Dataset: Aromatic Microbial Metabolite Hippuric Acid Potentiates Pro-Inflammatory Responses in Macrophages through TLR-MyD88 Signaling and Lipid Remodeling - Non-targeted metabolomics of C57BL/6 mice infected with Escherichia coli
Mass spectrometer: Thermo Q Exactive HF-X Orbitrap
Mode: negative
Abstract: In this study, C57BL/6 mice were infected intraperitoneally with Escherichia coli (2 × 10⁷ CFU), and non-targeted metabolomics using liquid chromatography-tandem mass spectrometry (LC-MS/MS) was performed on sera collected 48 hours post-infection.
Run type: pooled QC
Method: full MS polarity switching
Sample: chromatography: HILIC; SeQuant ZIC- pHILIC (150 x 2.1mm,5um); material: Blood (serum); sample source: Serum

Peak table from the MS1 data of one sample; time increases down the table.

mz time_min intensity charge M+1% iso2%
279.2331 0.13 7.2e5 1 15 -
121.0295 0.18 2.3e6 - - -
138.0196 0.24 2.9e6 - - -
116.9285 0.26 9.5e5 - - -
75.0088 0.30 1.8e6 - - -
89.0244 0.30 1.0e6 - - -
85.0295 0.32 7.3e5 1 5 -
76.9700 0.32 6.1e5 - - -
163.1129 0.34 9.4e5 - - -
96.9600 0.34 3.1e5 - - -
91.0221 0.37 2.7e6 - - -
75.0087 0.37 1.7e6 - - -
121.0295 0.41 2.4e6 - - -
112.9856 0.43 2.8e6 - - -
115.0764 0.43 2.2e6 - - -
89.0245 0.45 9.6e5 - - -
85.9996 0.45 4.2e5 - - -
219.1755 0.49 4.1e6 - - -
91.0221 0.49 2.5e6 - - -
75.0088 0.49 1.8e6 - - -
116.9285 0.49 7.6e5 - - -
89.0244 0.51 1.0e6 - - -
112.9856 0.55 2.8e6 - - -
115.0764 0.57 2.2e6 - - -
121.0295 0.57 2.2e6 - - -
75.0088 0.60 1.7e6 - - -
219.1756 0.66 4.3e6 - - -
143.1077 0.66 2.7e6 - - -
91.0221 0.66 2.7e6 - - -
116.9285 0.66 6.1e5 - - -
112.9856 0.68 2.7e6 - - -
163.1129 0.68 9.1e5 - - -
121.0295 0.72 2.3e6 - - -
115.0764 0.72 2.2e6 - - -
73.0295 0.72 1.1e6 1 3 -
76.9701 0.74 6.1e5 - - -
87.0452 0.81 1.9e6 - - -
73.0295 0.81 1.1e6 - - -
138.0196 0.83 3.1e6 - - -
115.0764 0.85 2.3e6 - - -
